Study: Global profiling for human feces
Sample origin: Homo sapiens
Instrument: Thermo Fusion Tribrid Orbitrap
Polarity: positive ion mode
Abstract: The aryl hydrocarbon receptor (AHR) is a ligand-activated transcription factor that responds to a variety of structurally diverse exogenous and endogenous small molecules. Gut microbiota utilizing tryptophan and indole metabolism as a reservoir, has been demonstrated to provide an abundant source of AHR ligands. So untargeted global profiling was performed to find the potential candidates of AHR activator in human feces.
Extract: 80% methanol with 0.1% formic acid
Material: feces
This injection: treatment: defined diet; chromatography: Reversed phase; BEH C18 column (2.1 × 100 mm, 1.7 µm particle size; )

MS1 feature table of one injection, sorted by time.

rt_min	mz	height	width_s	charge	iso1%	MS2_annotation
10.18	100.076	8.0e6	14	-	-
10.20	167.143	2.3e7	7	1	12	C11H19O+
10.20	149.133	1.2e7	6	1	12
10.20	185.154	1.1e7	7	1	12	C11H21O2+
10.24	249.185	3.8e6	6	1	16	C16H25O2+
10.28	118.086	3.7e6	14	-	-
10.28	124.039	2.9e6	14	-	-	C6H6NO2+
10.32	100.076	7.8e6	14	-	-
10.32	118.087	3.2e6	8	-	-
10.32	124.040	2.8e6	8	-	-	C6H6NO2+
10.58	167.143	2.8e6	10	1	12	C11H19O+
10.60	100.076	7.4e6	13	-	-
10.74	100.076	7.6e6	5	-	-
10.83	118.086	3.3e6	16	-	-
10.85	100.076	6.7e6	13	-	-
10.97	100.076	7.2e6	16	-	-
11.03	100.076	7.0e6	5	-	-
11.03	118.087	3.1e6	7	-	-
11.14	118.086	3.3e6	11	-	-
11.16	124.040	2.7e6	15	-	-	C6H6NO2+
11.22	118.086	3.3e6	12	-	-
11.28	100.076	6.9e6	11	-	-
11.33	118.086	3.3e6	22	-	-
11.35	100.076	6.9e6	20	-	-
11.39	124.040	2.8e6	22	-	-	C6H6NO2+
11.46	100.076	6.6e6	9	-	-
11.46	124.040	2.6e6	8	-	-	C6H6NO2+
11.54	100.076	6.5e6	5	-	-
11.54	118.087	3.1e6	5	-	-
11.54	124.040	2.6e6	5	-	-	C6H6NO2+
11.57	100.076	6.8e6	6	-	-
11.57	124.039	2.7e6	6	-	-	C6H6NO2+
11.63	100.076	6.7e6	5	-	-
11.63	118.087	3.0e6	8	-	-
11.63	124.040	2.6e6	10	-	-	C6H6NO2+
11.67	100.076	6.8e6	7	-	-
11.73	118.086	3.2e6	14	-	-
11.73	124.040	2.8e6	17	-	-	C6H6NO2+
11.84	100.076	6.5e6	6	-	-
11.84	118.086	3.2e6	10	-	-
11.92	100.076	5.5e6	5	-	-
11.92	118.087	2.7e6	5	-	-
11.92	124.040	2.3e6	6	-	-	C6H6NO2+
11.93	355.263	9.4e6	5	1	26	C24H35O2+
11.93	373.274	5.4e6	5	1	25
11.93	426.321	2.2e6	5	1	27
11.95	100.076	6.0e6	15	-	-
12.13	100.076	5.6e6	6	-	-
12.13	118.086	2.9e6	6	-	-
12.22	100.076	5.6e6	6	-	-
12.22	118.086	2.9e6	19	-	-
12.34	100.076	5.5e6	15	-	-
12.35	376.259	1.5e7	6	1	23
12.35	393.286	3.7e6	6	1	23
12.43	357.279	4.0e6	5	1	26
12.50	118.086	2.7e6	8	-	-
12.52	100.076	4.9e6	19	-	-
12.58	100.076	4.7e6	3	-	-
12.58	355.263	3.6e6	5	1	26	C24H35O2+
12.58	391.284	2.8e6	5	1	26
12.86	100.076	4.9e6	7	-	-
12.90	100.076	4.3e6	6	-	-
12.95	100.076	4.8e6	9	-	-
12.99	90.507	3.2e6	71	-	-
13.07	357.279	1.4e7	3	1	26
13.18	118.086	3.2e6	22	-	-
13.20	100.076	4.8e6	5	-	-
13.24	90.507	3.0e6	5	-	-
13.24	118.087	2.6e6	10	-	-
13.33	100.076	4.7e6	15	-	-
13.43	90.507	3.4e6	18	-	-
13.50	100.076	4.5e6	6	-	-
13.56	100.076	3.7e6	7	-	-
13.60	118.086	2.2e6	10	-	-
13.64	90.507	3.9e6	9	-	-
13.64	100.076	3.4e6	4	-	-
13.69	90.507	4.0e6	4	-	-
13.73	90.507	3.8e6	4	-	-
13.73	100.076	3.4e6	5	-	-
13.76	90.507	4.4e6	10	-	-
13.76	100.076	3.5e6	14	-	-
13.96	90.507	4.3e6	4	-	-
14.00	90.507	4.3e6	4	-	-
14.05	90.507	4.3e6	14	-	-
14.18	100.076	3.6e6	12	-	-
14.28	100.076	3.3e6	8	-	-
14.32	90.507	4.1e6	6	-	-
14.36	100.076	3.3e6	12	-	-
14.38	90.507	4.3e6	15	-	-
14.42	90.507	4.4e6	5	-	-
14.48	90.507	4.0e6	5	-	-
14.48	100.076	3.2e6	7	-	-
14.51	90.507	4.2e6	4	-	-
14.51	100.076	3.4e6	4	-	-
14.57	90.507	4.2e6	4	-	-
14.61	100.076	3.4e6	12	-	-
14.62	90.507	4.7e6	10	-	-
14.66	90.507	4.0e6	5	-	-
14.74	90.507	4.2e6	5	-	-
14.74	100.076	3.3e6	3	-	-
